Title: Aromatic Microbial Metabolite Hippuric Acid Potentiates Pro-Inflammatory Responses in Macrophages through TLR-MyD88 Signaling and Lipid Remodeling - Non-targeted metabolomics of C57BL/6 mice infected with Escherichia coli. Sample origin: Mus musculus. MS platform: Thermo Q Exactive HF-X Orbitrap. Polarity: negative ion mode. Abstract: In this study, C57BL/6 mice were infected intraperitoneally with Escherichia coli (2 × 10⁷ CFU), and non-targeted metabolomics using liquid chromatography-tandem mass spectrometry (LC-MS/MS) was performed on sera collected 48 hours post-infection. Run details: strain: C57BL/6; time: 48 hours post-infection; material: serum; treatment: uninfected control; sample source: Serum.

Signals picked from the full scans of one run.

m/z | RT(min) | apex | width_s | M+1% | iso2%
164.1162 | 19.32 | 9.3e5 | 6 | 4 | -
100.9856 | 19.34 | 8.1e5 | 15 | - | -
162.9601 | 19.34 | 6.7e5 | 91 | - | -
228.9319 | 19.34 | 4.7e5 | 28 | - | -
122.9676 | 19.34 | 4.2e5 | 21 | - | -
233.1912 | 19.34 | 3.4e5 | 10 | 20 | -
205.1599 | 19.34 | 3.4e5 | 31 | 15 | -
232.9248 | 19.34 | 2.4e5 | 47 | - | -
154.9474 | 19.36 | 3.2e5 | 38 | - | -
96.9774 | 19.36 | 3.1e5 | 24 | - | -
93.0346 | 19.40 | 4.1e6 | 10 | - | -
172.9580 | 19.40 | 2.0e6 | 27 | - | -
188.9394 | 19.40 | 4.8e5 | 106 | - | -
121.0295 | 19.43 | 1.5e6 | 20 | - | -
96.9698 | 19.43 | 9.1e5 | 17 | - | -
76.9701 | 19.45 | 4.8e5 | 23 | - | -
171.1391 | 19.49 | 8.8e5 | 10 | - | -
112.9856 | 19.49 | 6.0e5 | 26 | - | -
87.0452 | 19.51 | 9.3e5 | 26 | - | -
156.9461 | 19.51 | 5.5e5 | 13 | - | -
91.0221 | 19.53 | 2.2e6 | 20 | - | -
117.9287 | 19.53 | 7.9e5 | 7 | - | -
141.0113 | 19.55 | 2.9e5 | 15 | 8 | -
121.0295 | 19.57 | 1.6e6 | 12 | - | -
272.8835 | 19.57 | 1.1e6 | 63 | - | -
93.0346 | 19.61 | 4.6e6 | 10 | - | -
138.0197 | 19.63 | 2.8e6 | 32 | - | -
100.9856 | 19.63 | 7.1e5 | 31 | - | -
89.0245 | 19.65 | 6.2e5 | 8 | - | -
73.0295 | 19.66 | 5.8e5 | 27 | - | -
172.9579 | 19.68 | 1.4e6 | 9 | - | -
117.9287 | 19.72 | 8.1e5 | 21 | - | -
91.0221 | 19.76 | 2.3e6 | 8 | - | -
101.0608 | 19.76 | 1.4e6 | 40 | - | -
135.9451 | 19.76 | 3.9e5 | 66 | - | -
143.1077 | 19.78 | 2.2e6 | 38 | - | -
76.9701 | 19.78 | 6.0e5 | 20 | - | -
95.9802 | 19.78 | 5.2e5 | 51 | - | -
101.0244 | 19.78 | 4.4e5 | 81 | - | -
93.0346 | 19.80 | 4.5e6 | 13 | - | -
96.9697 | 19.80 | 9.8e5 | 23 | - | -
112.9856 | 19.80 | 9.7e5 | 15 | - | -
75.0088 | 19.80 | 6.8e5 | 15 | - | -
128.0353 | 19.80 | 3.8e5 | 83 | - | -
157.1234 | 19.82 | 2.3e6 | 38 | - | -
121.0295 | 19.82 | 1.7e6 | 12 | - | -
115.0764 | 19.82 | 1.6e6 | 32 | - | -
171.1391 | 19.82 | 1.2e6 | 20 | - | -
89.0244 | 19.82 | 6.9e5 | 13 | - | -
91.0221 | 19.84 | 2.2e6 | 14 | - | -
172.9579 | 19.84 | 1.3e6 | 10 | - | -
174.9567 | 19.86 | 1.2e6 | 15 | - | -
129.0921 | 19.90 | 9.0e5 | 53 | - | -
76.9700 | 19.90 | 6.1e5 | 12 | - | -
105.9359 | 19.93 | 2.6e5 | 131 | - | -
89.0244 | 19.95 | 7.3e5 | 14 | - | -
128.0353 | 19.97 | 4.9e5 | 10 | - | -
75.0087 | 19.99 | 9.4e5 | 14 | - | -
117.9287 | 19.99 | 7.0e5 | 14 | - | -
93.0346 | 20.05 | 4.6e6 | 10 | - | -
138.0196 | 20.05 | 2.8e6 | 25 | - | -
143.9156 | 20.05 | 3.5e5 | 81 | - | -
93.0346 | 20.09 | 4.4e6 | 6 | - | -
121.0295 | 20.13 | 2.0e6 | 9 | - | -
101.0608 | 20.13 | 1.4e6 | 24 | - | -
112.9856 | 20.13 | 1.3e6 | 19 | - | -
96.9697 | 20.13 | 1.0e6 | 39 | - | -
85.0295 | 20.13 | 2.9e5 | 51 | - | -
93.0346 | 20.15 | 4.6e6 | 6 | - | -
219.1756 | 20.15 | 4.1e6 | 60 | - | -
138.0197 | 20.15 | 2.9e6 | 7 | - | -
91.0221 | 20.15 | 2.3e6 | 9 | - | -
84.0091 | 20.15 | 1.6e6 | 5 | - | -
87.0452 | 20.17 | 1.1e6 | 39 | - | -
89.0244 | 20.17 | 7.4e5 | 14 | - | -
75.0088 | 20.19 | 1.2e6 | 13 | - | -
163.1129 | 20.19 | 8.2e5 | 7 | - | -
73.0295 | 20.22 | 6.6e5 | 36 | - | -
128.0353 | 20.22 | 5.1e5 | 8 | 6 | -
91.0221 | 20.30 | 2.4e6 | 8 | - | -
84.0091 | 20.30 | 1.6e6 | 24 | - | -
85.9996 | 20.32 | 4.4e5 | 35 | - | -
116.9285 | 20.34 | 4.3e6 | 9 | - | -
172.9579 | 20.36 | 8.9e5 | 5 | - | -
100.9856 | 20.36 | 6.9e5 | 58 | - | -
138.0197 | 20.38 | 2.8e6 | 14 | - | -
91.0221 | 20.40 | 2.5e6 | 10 | - | -
76.9701 | 20.40 | 4.4e5 | 8 | - | -
116.9286 | 20.44 | 3.7e6 | 9 | - | -
101.0608 | 20.46 | 1.5e6 | 12 | - | -
129.0921 | 20.46 | 1.0e6 | 52 | - | -
121.0295 | 20.47 | 2.0e6 | 16 | - | -
112.9856 | 20.47 | 1.7e6 | 22 | - | -
163.1129 | 20.47 | 8.5e5 | 19 | - | -
128.0353 | 20.47 | 5.3e5 | 25 | - | -
93.0346 | 20.51 | 4.8e6 | 17 | - | -
96.9698 | 20.53 | 9.7e5 | 35 | - | -
76.9701 | 20.53 | 4.5e5 | 6 | - | -
91.0221 | 20.55 | 2.3e6 | 6 | - | -
163.1129 | 20.61 | 8.0e5 | 6 | - | -
85.9996 | 20.61 | 4.6e5 | 115 | - | -
219.1756 | 20.63 | 4.2e6 | 6 | - | -
85.0295 | 20.63 | 3.6e5 | 14 | - | -
84.0091 | 20.65 | 1.6e6 | 6 | - | -
75.0088 | 20.65 | 1.5e6 | 28 | - | -
163.1129 | 20.67 | 8.2e5 | 8 | - | -
76.9701 | 20.67 | 4.4e5 | 17 | - | -
138.0197 | 20.71 | 2.9e6 | 23 | - | -
116.9285 | 20.74 | 3.0e6 | 14 | - | -
89.0245 | 20.76 | 7.8e5 | 5 | 4 | -
85.0295 | 20.76 | 4.3e5 | 6 | - | -
143.1077 | 20.78 | 2.5e6 | 62 | - | -
91.0221 | 20.78 | 2.3e6 | 5 | - | -
112.9856 | 20.78 | 2.1e6 | 7 | - | -
101.0608 | 20.78 | 1.6e6 | 29 | - | -
73.0295 | 20.78 | 6.9e5 | 32 | - | -
219.1755 | 20.80 | 4.3e6 | 21 | - | -
121.0295 | 20.80 | 2.0e6 | 22 | - | -
157.1234 | 20.82 | 2.6e6 | 62 | - | -
115.0765 | 20.82 | 2.0e6 | 23 | - | -
84.0091 | 20.84 | 1.6e6 | 23 | - | -
227.2019 | 20.84 | 1.3e6 | 73 | - | -
128.0353 | 20.84 | 5.4e5 | 12 | - | -
115.0764 | 20.92 | 1.9e6 | 7 | - | -
171.1391 | 20.92 | 1.4e6 | 27 | - | -
73.0295 | 20.92 | 6.6e5 | 8 | - | -
129.0921 | 20.94 | 9.6e5 | 6 | - | -
172.9579 | 20.94 | 5.7e5 | 9 | - | -
128.0353 | 20.94 | 5.3e5 | 5 | - | -
279.2330 | 20.94 | 3.2e5 | 5 | 21 | -
166.0543 | 20.96 | 2.4e6 | 119 | - | -
154.0874 | 20.96 | 3.4e5 | 57 | - | -
157.1234 | 20.98 | 2.5e6 | 9 | - | -
143.1077 | 20.98 | 2.4e6 | 9 | - | -
237.1246 | 20.98 | 2.3e6 | 84 | - | -
112.9856 | 20.98 | 2.1e6 | 12 | - | -
121.0294 | 20.98 | 1.9e6 | 5 | - | -
75.0087 | 20.98 | 1.5e6 | 14 | - | -
76.9700 | 20.98 | 5.1e5 | 16 | - | -
89.0244 | 21.01 | 8.0e5 | 15 | 4 | -
138.0196 | 21.05 | 2.9e6 | 16 | - | -
227.2018 | 21.05 | 1.3e6 | 9 | - | -
172.9579 | 21.05 | 5.8e5 | 42 | - | -
73.0295 | 21.07 | 7.3e5 | 8 | - | -
115.0764 | 21.15 | 2.1e6 | 14 | - | -
75.0087 | 21.15 | 1.6e6 | 12 | - | -
87.0452 | 21.15 | 1.5e6 | 66 | - | -
163.1129 | 21.15 | 9.0e5 | 24 | - | -
95.9801 | 21.15 | 4.1e5 | 24 | - | -
219.1755 | 21.17 | 4.3e6 | 38 | - | -
157.1234 | 21.17 | 2.7e6 | 12 | - | -
143.1077 | 21.17 | 2.5e6 | 10 | - | -
112.9856 | 21.17 | 2.2e6 | 12 | - | -
121.0294 | 21.17 | 2.0e6 | 14 | - | -
96.9697 | 21.17 | 9.3e5 | 10 | - | -
76.9700 | 21.17 | 4.8e5 | 5 | - | -
171.1391 | 21.21 | 1.5e6 | 12 | - | -
129.0921 | 21.21 | 1.0e6 | 9 | - | -
112.9856 | 21.23 | 2.2e6 | 6 | - | -
157.1233 | 21.27 | 2.4e6 | 10 | - | -
73.0295 | 21.30 | 8.0e5 | 14 | - | -
135.9709 | 21.30 | 4.1e5 | 106 | - | -
91.0221 | 21.32 | 2.6e6 | 7 | - | -
154.0873 | 21.32 | 4.4e5 | 27 | - | -
121.0294 | 21.34 | 2.1e6 | 10 | - | -
76.9700 | 21.34 | 4.9e5 | 10 | - | -
157.1233 | 21.36 | 2.5e6 | 8 | - | -
129.0921 | 21.36 | 1.1e6 | 55 | - | -
143.1077 | 21.38 | 2.7e6 | 9 | - | -
75.0087 | 21.38 | 1.6e6 | 10 | - | -
171.1391 | 21.38 | 1.6e6 | 10 | - | -
227.2018 | 21.40 | 1.5e6 | 48 | - | -
76.9700 | 21.40 | 4.6e5 | 8 | - | -
85.0295 | 21.42 | 5.8e5 | 42 | - | -
112.9856 | 21.44 | 2.4e6 | 16 | - | -
96.9697 | 21.44 | 8.5e5 | 67 | - | -
213.0154 | 21.44 | 3.3e5 | 128 | - | -
138.0196 | 21.50 | 3.0e6 | 36 | - | -
157.1234 | 21.50 | 2.7e6 | 29 | - | -
91.0221 | 21.50 | 2.5e6 | 14 | - | -
115.0764 | 21.50 | 2.2e6 | 27 | - | -
121.0295 | 21.52 | 2.2e6 | 21 | - | -
171.1391 | 21.52 | 1.6e6 | 18 | - | -
163.1129 | 21.52 | 9.3e5 | 12 | - | -
89.0244 | 21.52 | 8.4e5 | 30 | - | -
85.0295 | 21.52 | 6.2e5 | 12 | - | -
237.1246 | 21.53 | 2.8e6 | 75 | - | -
101.0608 | 21.53 | 1.7e6 | 36 | - | -
116.9285 | 21.53 | 1.1e6 | 40 | - | -
169.0983 | 21.53 | 4.9e5 | 69 | - | -
91.0221 | 21.61 | 2.4e6 | 6 | - | -
75.0088 | 21.63 | 1.8e6 | 17 | - | -
89.0245 | 21.65 | 8.4e5 | 8 | - | -
166.0543 | 21.69 | 3.0e6 | 40 | - | -
199.1704 | 21.69 | 8.0e5 | 299 | - | -
163.1129 | 21.71 | 9.1e5 | 21 | - | -
91.0221 | 21.73 | 2.5e6 | 5 | - | -
115.0764 | 21.73 | 2.2e6 | 5 | - | -
121.0295 | 21.73 | 2.1e6 | 9 | - | -
73.0295 | 21.75 | 9.2e5 | 25 | - | -
